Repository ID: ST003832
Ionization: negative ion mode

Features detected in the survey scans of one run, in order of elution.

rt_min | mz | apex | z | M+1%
4.55 | 250.057 | 4.7e4 | - | -
4.55 | 239.068 | 3.9e4 | - | -
4.58 | 466.055 | 1.7e5 | 1 | 30
4.58 | 117.016 | 1.4e5 | - | -
4.58 | 221.042 | 8.8e4 | - | -
4.58 | 175.042 | 8.7e4 | - | -
4.58 | 436.092 | 7.6e4 | - | -
4.58 | 202.013 | 7.2e4 | - | -
4.58 | 143.035 | 6.9e4 | - | -
4.58 | 220.945 | 6.5e4 | - | -
4.58 | 446.077 | 5.8e4 | - | -
4.58 | 432.057 | 4.1e4 | - | -
4.58 | 869.581 | 3.8e4 | - | -
4.60 | 549.091 | 1.2e5 | - | -
4.60 | 89.027 | 1.1e5 | - | -
4.60 | 436.055 | 1.1e5 | - | -
4.60 | 390.022 | 1.1e5 | - | -
4.60 | 380.074 | 8.9e4 | - | -
4.60 | 469.120 | 7.0e4 | - | -
4.60 | 330.028 | 6.5e4 | - | -
4.60 | 407.101 | 5.9e4 | - | -
4.60 | 185.082 | 5.1e4 | - | -
4.60 | 151.050 | 4.7e4 | - | -
4.60 | 418.045 | 4.6e4 | - | -
4.60 | 174.041 | 4.5e4 | - | -
4.60 | 767.549 | 4.4e4 | - | -
4.62 | 408.097 | 2.0e5 | - | -
4.62 | 488.086 | 4.8e4 | 1 | 27
4.62 | 535.075 | 4.7e4 | - | -
4.63 | 481.025 | 1.3e5 | - | -
4.63 | 221.040 | 6.1e4 | - | -
4.63 | 511.084 | 5.0e4 | - | -
4.63 | 426.106 | 4.2e4 | - | -
4.65 | 472.041 | 4.7e4 | - | -
4.67 | 652.106 | 5.1e4 | - | -
4.68 | 220.179 | 5.6e4 | - | -
4.68 | 412.089 | 4.3e4 | - | -
4.70 | 420.061 | 1.7e5 | - | -
4.70 | 305.069 | 1.4e5 | - | -
4.70 | 348.063 | 1.3e5 | - | -
4.70 | 172.958 | 1.0e5 | - | -
4.70 | 89.027 | 9.4e4 | - | -
4.70 | 221.042 | 7.1e4 | - | -
4.70 | 121.041 | 6.1e4 | - | -
4.70 | 288.976 | 6.0e4 | - | -
4.70 | 350.063 | 5.8e4 | - | -
4.70 | 639.107 | 5.8e4 | - | -
4.70 | 89.047 | 5.5e4 | - | -
4.70 | 453.107 | 5.4e4 | - | -
4.70 | 763.567 | 5.2e4 | - | -
4.70 | 408.048 | 4.9e4 | - | -
4.70 | 305.033 | 4.4e4 | - | -
4.70 | 174.013 | 4.1e4 | - | -
4.70 | 112.999 | 4.1e4 | - | -
4.73 | 88.041 | 5.7e4 | - | -
4.73 | 185.155 | 5.1e4 | - | -
4.73 | 439.055 | 4.1e4 | - | -
4.75 | 473.037 | 1.3e5 | 1 | 24
4.75 | 157.051 | 5.4e4 | - | -
4.75 | 172.002 | 4.0e4 | - | -
4.78 | 411.085 | 2.3e5 | - | -
4.78 | 709.075 | 1.3e5 | - | -
4.78 | 129.015 | 4.8e4 | - | -
4.78 | 145.051 | 4.4e4 | - | -
4.78 | 129.024 | 4.3e4 | - | -
4.80 | 653.103 | 1.8e5 | - | -
4.80 | 126.020 | 7.5e4 | - | -
4.80 | 205.160 | 5.6e4 | - | -
4.83 | 272.042 | 1.3e5 | - | -
4.83 | 179.057 | 5.4e4 | - | -
4.83 | 112.041 | 4.3e4 | - | -
4.83 | 103.040 | 4.0e4 | - | -
4.83 | 86.033 | 3.9e4 | - | -
4.85 | 346.060 | 2.4e5 | - | -
4.85 | 345.064 | 1.9e5 | - | -
4.85 | 428.069 | 7.3e4 | - | -
4.85 | 404.066 | 6.8e4 | - | -
4.85 | 481.102 | 6.6e4 | - | -
4.85 | 325.005 | 5.5e4 | - | -
4.85 | 105.020 | 3.1e5 | - | -
4.85 | 401.059 | 2.3e5 | 1 | 14
4.85 | 841.158 | 1.4e5 | 1 | 33
4.85 | 130.051 | 1.3e5 | - | -
4.85 | 425.075 | 5.4e4 | - | -
4.85 | 168.031 | 4.8e4 | - | -
4.85 | 257.031 | 4.5e4 | - | -
4.85 | 112.999 | 3.8e4 | - | -
4.88 | 146.046 | 2.9e5 | - | -
4.88 | 372.972 | 1.8e5 | - | -
4.88 | 368.057 | 1.4e5 | 1 | 33
4.88 | 91.040 | 8.6e4 | - | -
4.88 | 228.052 | 6.4e4 | - | -
4.88 | 219.052 | 5.8e4 | - | -
4.88 | 239.141 | 5.7e4 | - | -
4.88 | 82.954 | 5.2e4 | - | -
4.88 | 466.089 | 4.8e4 | - | -
4.88 | 344.068 | 4.7e4 | - | -
4.88 | 181.051 | 4.3e4 | - | -
4.88 | 900.179 | 4.3e4 | - | -
4.88 | 848.609 | 4.2e4 | - | -
4.88 | 347.063 | 4.1e4 | - | -
4.88 | 453.072 | 4.1e4 | - | -
4.90 | 915.194 | 7.0e4 | - | -
4.90 | 171.067 | 5.6e4 | - | -
4.90 | 125.025 | 4.4e4 | - | -
4.93 | 98.025 | 2.2e5 | - | -
4.93 | 840.162 | 9.3e4 | - | -
4.93 | 654.106 | 4.4e4 | - | -
4.95 | 259.533 | 1.2e5 | - | -
4.95 | 100.041 | 8.5e4 | - | -
4.95 | 199.025 | 5.0e4 | - | -
4.95 | 83.025 | 4.7e4 | - | -
4.95 | 86.033 | 3.8e4 | - | -
4.98 | 294.994 | 2.3e5 | - | -
4.98 | 447.096 | 8.4e4 | - | -
4.98 | 551.107 | 7.7e4 | - | -
4.98 | 431.063 | 6.9e4 | - | -
4.98 | 173.027 | 5.0e4 | - | -
4.98 | 168.082 | 4.5e4 | - | -
5.00 | 901.177 | 8.0e4 | - | -
5.00 | 245.078 | 5.5e4 | - | -
5.00 | 141.067 | 4.8e4 | - | -
5.00 | 177.031 | 4.0e4 | - | -
5.03 | 259.031 | 3.8e5 | - | -
5.03 | 319.049 | 1.5e5 | - | -
5.03 | 153.067 | 9.5e4 | - | -
5.03 | 291.054 | 8.9e4 | - | -
5.03 | 84.046 | 5.1e4 | - | -
5.03 | 195.042 | 4.3e4 | - | -
5.03 | 713.125 | 4.1e4 | - | -
5.05 | 236.005 | 8.9e4 | - | -
5.05 | 191.011 | 5.0e4 | - | -
5.05 | 146.025 | 4.8e4 | - | -
5.08 | 171.078 | 5.2e5 | 1 | 9
5.08 | 130.023 | 5.0e5 | - | -
5.08 | 110.025 | 2.3e5 | - | -
5.08 | 347.043 | 1.1e5 | - | -
5.08 | 225.052 | 4.7e4 | - | -
5.08 | 513.054 | 4.1e4 | - | -
5.10 | 129.025 | 5.8e4 | - | -
5.10 | 137.025 | 5.1e4 | - | -
5.10 | 191.030 | 4.5e4 | - | -
5.10 | 128.980 | 4.0e4 | - | -
5.13 | 142.051 | 6.8e4 | - | -
5.13 | 127.052 | 4.4e4 | - | -
5.15 | 371.976 | 5.2e4 | - | -
5.15 | 145.034 | 6.5e4 | - | -
5.15 | 145.010 | 6.0e4 | - | -
5.15 | 855.172 | 5.0e4 | - | -
5.15 | 134.047 | 4.7e4 | - | -
5.18 | 136.102 | 1.5e5 | - | -
5.18 | 129.014 | 6.3e4 | - | -
5.18 | 109.041 | 5.6e4 | - | -
5.18 | 93.035 | 5.4e4 | - | -
5.18 | 260.029 | 4.8e4 | - | -
5.18 | 261.007 | 4.3e4 | - | -
5.25 | 101.036 | 6.6e4 | - | -
5.28 | 129.015 | 7.5e4 | - | -
5.28 | 191.011 | 6.4e4 | - | -
5.28 | 318.047 | 6.1e4 | - | -
5.28 | 157.051 | 4.6e4 | - | -
5.28 | 103.999 | 4.3e4 | - | -
5.30 | 104.036 | 4.8e4 | - | -
5.30 | 145.009 | 4.5e4 | - | -
5.33 | 378.049 | 6.7e4 | - | -
5.33 | 313.038 | 4.3e4 | - | -
5.33 | 112.999 | 4.1e4 | - | -
5.35 | 112.041 | 4.3e4 | - | -
5.35 | 182.992 | 4.0e4 | - | -
5.38 | 345.028 | 4.1e5 | 1 | 12
5.38 | 256.047 | 2.2e5 | - | -
5.38 | 343.053 | 1.7e5 | - | -
5.38 | 344.032 | 9.3e4 | - | -
5.38 | 361.023 | 8.5e4 | - | -
5.38 | 318.065 | 8.0e4 | - | -
5.38 | 191.012 | 5.8e4 | - | -
5.38 | 189.052 | 5.5e4 | - | -
5.40 | 407.065 | 1.8e5 | - | -
5.40 | 406.069 | 4.7e4 | - | -
5.40 | 145.051 | 4.1e4 | - | -
5.40 | 121.041 | 4.1e4 | - | -
5.43 | 376.071 | 1.6e5 | - | -
5.43 | 395.065 | 1.3e5 | - | -
5.43 | 172.958 | 1.3e5 | - | -
5.43 | 335.080 | 7.9e4 | - | -
5.43 | 145.010 | 6.5e4 | - | -
5.43 | 185.082 | 4.4e4 | - | -
5.43 | 125.025 | 4.1e4 | - | -
5.45 | 151.052 | 4.3e4 | - | -
5.48 | 129.024 | 6.6e4 | - | -
5.50 | 129.015 | 7.5e4 | - | -
5.50 | 103.040 | 5.1e4 | - | -
5.50 | 350.043 | 4.7e4 | - | -
5.50 | 163.018 | 4.3e4 | - | -
5.53 | 244.047 | 1.2e5 | - | -
5.53 | 191.029 | 6.4e4 | - | -
5.53 | 114.937 | 4.7e4 | - | -
5.53 | 194.990 | 4.6e4 | - | -
5.53 | 374.055 | 4.1e4 | - | -
5.55 | 111.020 | 2.6e5 | - | -
5.55 | 317.033 | 8.9e4 | - | -
5.55 | 130.051 | 6.7e4 | - | -
5.55 | 128.980 | 6.0e4 | - | -
5.55 | 140.036 | 4.2e4 | - | -
5.58 | 378.038 | 7.4e4 | - | -
5.58 | 163.018 | 4.7e4 | - | -
5.58 | 112.004 | 4.0e4 | - | -
5.60 | 293.998 | 6.4e4 | - | -
5.60 | 87.009 | 5.3e5 | - | -
5.60 | 379.034 | 2.5e5 | - | -
5.60 | 191.011 | 8.1e4 | - | -
5.60 | 433.081 | 7.8e4 | - | -
5.60 | 188.029 | 5.6e4 | - | -
5.63 | 171.042 | 2.2e5 | - | -
5.63 | 145.010 | 7.9e4 | - | -
5.63 | 130.051 | 5.4e4 | - | -
5.63 | 96.009 | 5.4e4 | - | -
5.63 | 153.031 | 4.2e4 | - | -
5.63 | 483.101 | 4.0e4 | - | -
5.63 | 185.155 | 3.8e4 | - | -
5.65 | 201.041 | 9.1e4 | - | -
5.65 | 142.051 | 5.2e4 | - | -
5.68 | 231.052 | 4.4e4 | - | -
5.70 | 228.052 | 5.6e4 | - | -
5.70 | 206.068 | 5.8e4 | - | -
5.70 | 215.068 | 4.1e4 | - | -
5.73 | 129.014 | 1.5e5 | - | -
5.73 | 97.030 | 4.7e4 | - | -
5.73 | 465.102 | 4.3e4 | - | -
5.75 | 144.031 | 4.6e5 | - | -
5.75 | 159.030 | 1.7e5 | - | -
5.75 | 128.981 | 1.1e5 | - | -
5.75 | 412.075 | 1.1e5 | - | -
5.75 | 410.060 | 6.5e4 | - | -
5.75 | 400.075 | 5.4e4 | - | -
5.75 | 257.050 | 4.3e4 | - | -
5.77 | 391.054 | 5.3e4 | - | -
5.78 | 220.047 | 3.8e5 | - | -
5.78 | 293.052 | 1.6e5 | - | -
5.78 | 191.011 | 1.5e5 | - | -
5.78 | 461.075 | 1.2e5 | 1 | 26
5.78 | 156.031 | 9.6e4 | - | -
5.78 | 190.950 | 9.3e4 | - | -
5.78 | 245.031 | 8.8e4 | - | -
5.78 | 400.034 | 7.7e4 | - | -
5.78 | 163.018 | 7.1e4 | - | -
5.78 | 173.002 | 6.4e4 | - | -
5.78 | 162.970 | 5.4e4 | - | -
5.78 | 140.036 | 4.7e4 | - | -
5.78 | 386.035 | 4.0e4 | - | -
5.78 | 345.084 | 4.0e4 | - | -
5.78 | 379.017 | 4.0e4 | - | -
5.80 | 261.062 | 2.4e5 | 1 | 11
5.80 | 171.030 | 1.2e5 | - | -
5.80 | 160.062 | 8.4e4 | - | -
5.80 | 209.067 | 6.9e4 | - | -
5.80 | 232.047 | 4.8e4 | - | -
5.80 | 291.036 | 4.5e4 | - | -
5.80 | 380.038 | 4.5e4 | - | -
5.82 | 395.065 | 1.7e5 | 1 | 15
5.83 | 317.016 | 3.7e5 | 1 | 13
5.83 | 200.021 | 2.8e5 | - | -
5.83 | 129.024 | 1.8e5 | - | -
5.83 | 417.030 | 1.3e5 | - | -
5.83 | 273.026 | 1.2e5 | - | -
5.83 | 191.089 | 1.1e5 | - | -
5.83 | 423.060 | 1.0e5 | - | -
5.83 | 384.098 | 9.6e4 | - | -
5.83 | 152.036 | 9.4e4 | - | -
5.83 | 113.025 | 8.1e4 | - | -
5.83 | 194.991 | 7.7e4 | - | -
5.83 | 173.069 | 5.6e4 | - | -
5.83 | 157.014 | 4.8e4 | - | -
5.83 | 322.068 | 4.6e4 | - | -
5.83 | 163.080 | 4.6e4 | - | -
5.85 | 141.020 | 2.7e5 | - | -
5.85 | 129.024 | 2.1e5 | - | -
5.85 | 100.004 | 1.9e5 | - | -
5.85 | 150.049 | 6.8e4 | - | -
5.85 | 251.018 | 6.5e4 | - | -
5.85 | 341.014 | 6.0e4 | - | -
5.85 | 416.066 | 5.3e4 | - | -
5.85 | 233.042 | 4.2e4 | - | -
5.87 | 393.038 | 1.4e5 | - | -
5.87 | 351.057 | 4.1e4 | - | -
5.88 | 158.994 | 2.5e5 | - | -
5.88 | 72.993 | 2.1e5 | - | -
5.88 | 128.981 | 1.4e5 | - | -
5.88 | 389.053 | 1.2e5 | - | -
5.88 | 94.030 | 9.6e4 | - | -
5.88 | 469.011 | 7.8e4 | - | -
5.88 | 103.023 | 7.5e4 | - | -
5.88 | 422.060 | 7.3e4 | - | -
5.88 | 188.021 | 6.3e4 | - | -
5.88 | 145.051 | 5.3e4 | - | -
5.88 | 114.992 | 4.4e4 | - | -
5.88 | 429.153 | 4.3e4 | - | -
5.88 | 145.061 | 3.9e4 | - | -
5.88 | 247.046 | 3.9e4 | - | -
5.90 | 349.032 | 1.6e5 | 1 | 17
5.90 | 372.027 | 8.4e4 | - | -
5.90 | 395.048 | 4.4e5 | - | -
5.90 | 390.050 | 4.3e5 | - | -
5.90 | 148.034 | 3.8e5 | - | -
5.90 | 321.064 | 3.2e5 | - | -
5.90 | 392.049 | 2.6e5 | - | -
5.90 | 382.064 | 2.5e5 | - | -
5.90 | 431.069 | 2.4e5 | - | -
5.90 | 219.015 | 2.3e5 | - | -
5.90 | 218.031 | 2.2e5 | - | -
5.90 | 348.063 | 1.9e5 | - | -
5.90 | 369.008 | 1.9e5 | - | -
5.90 | 191.011 | 1.7e5 | - | -
5.90 | 418.045 | 1.5e5 | - | -
5.90 | 178.044 | 1.4e5 | - | -
5.90 | 275.041 | 1.3e5 | - | -
5.90 | 353.037 | 1.3e5 | - | -
5.90 | 399.043 | 1.2e5 | - | -
5.90 | 350.063 | 1.1e5 | - | -
5.90 | 583.062 | 8.8e4 | 1 | 18
5.90 | 487.021 | 8.3e4 | 1 | 33
5.90 | 320.068 | 7.7e4 | - | -
5.90 | 367.070 | 7.2e4 | - | -
5.90 | 173.070 | 6.9e4 | - | -
5.90 | 346.043 | 6.8e4 | - | -
5.90 | 247.064 | 6.4e4 | - | -
5.90 | 288.042 | 5.8e4 | - | -
5.90 | 394.069 | 5.3e4 | - | -
5.90 | 238.073 | 4.8e4 | - | -
5.90 | 109.041 | 4.7e4 | - | -
5.90 | 386.055 | 4.5e4 | - | -
5.90 | 134.047 | 4.3e4 | - | -
5.90 | 267.013 | 4.1e4 | - | -
5.93 | 216.016 | 3.7e5 | - | -
5.93 | 88.988 | 2.9e5 | - | -
5.93 | 172.026 | 2.1e5 | - | -
5.93 | 208.986 | 1.5e5 | - | -
5.93 | 138.020 | 1.2e5 | - | -
5.93 | 287.005 | 1.2e5 | 1 | 19
5.93 | 250.057 | 8.8e4 | - | -
5.93 | 142.051 | 6.2e4 | - | -
5.93 | 313.019 | 5.8e4 | - | -
5.93 | 352.025 | 4.2e4 | - | -
5.95 | 295.032 | 1.4e5 | - | -
5.95 | 173.002 | 1.1e5 | - | -
5.95 | 235.027 | 9.1e4 | - | -
5.95 | 163.018 | 8.9e4 | - | -
5.95 | 166.044 | 7.8e4 | - | -
5.95 | 396.051 | 6.7e4 | - | -
5.95 | 181.012 | 6.2e4 | - | -
5.95 | 281.028 | 5.3e4 | - | -
5.95 | 216.020 | 5.1e4 | - | -
5.95 | 237.026 | 5.1e4 | - | -
5.95 | 233.019 | 4.5e4 | - | -
5.95 | 435.960 | 4.2e4 | - | -
5.98 | 255.013 | 6.7e4 | - | -
5.98 | 131.026 | 4.4e4 | - | -
5.99 | 281.016 | 2.6e5 | 1 | 11
6.00 | 381.032 | 4.2e5 | 1 | 18
6.00 | 203.083 | 4.2e5 | - | -
6.00 | 321.048 | 3.5e5 | 1 | 19
6.00 | 124.988 | 3.3e5 | - | -
6.00 | 351.022 | 3.2e5 | - | -
6.00 | 112.012 | 3.1e5 | - | -
6.00 | 127.004 | 3.1e5 | - | -
6.00 | 191.012 | 2.2e5 | - | -
6.00 | 319.032 | 1.8e5 | - | -
6.00 | 119.035 | 1.7e5 | - | -
6.00 | 327.058 | 1.5e5 | - | -
6.00 | 381.080 | 1.4e5 | - | -
6.00 | 557.066 | 1.3e5 | 1 | 29
6.00 | 277.021 | 1.3e5 | - | -
6.00 | 207.015 | 9.6e4 | - | -
6.00 | 411.043 | 8.9e4 | - | -
6.00 | 387.019 | 8.8e4 | - | -
6.00 | 308.987 | 8.6e4 | - | -
6.00 | 565.052 | 8.0e4 | - | -
6.00 | 461.025 | 7.8e4 | - | -
6.00 | 123.902 | 7.7e4 | - | -
6.00 | 391.054 | 7.0e4 | - | -
6.00 | 429.053 | 6.1e4 | - | -
6.00 | 361.040 | 5.2e4 | - | -
6.00 | 118.999 | 4.6e4 | - | -
6.00 | 374.067 | 4.4e4 | - | -
6.00 | 370.012 | 4.1e4 | - | -
6.00 | 116.007 | 4.0e4 | - | -
6.02 | 144.002 | 4.2e5 | 1 | 19
6.02 | 210.034 | 1.3e5 | - | -
6.02 | 214.120 | 1.2e5 | - | -
6.02 | 160.062 | 7.5e4 | - | -
6.02 | 374.027 | 6.2e4 | - | -
6.02 | 112.004 | 5.9e4 | - | -
6.02 | 202.092 | 5.8e4 | - | -
6.02 | 153.067 | 5.2e4 | - | -
6.02 | 189.041 | 4.9e4 | - | -
6.02 | 157.051 | 4.5e4 | - | -
6.02 | 259.010 | 4.4e4 | - | -
6.02 | 83.025 | 3.9e4 | - | -
6.04 | 575.076 | 4.3e4 | - | -
6.05 | 419.069 | 2.9e5 | 1 | 14
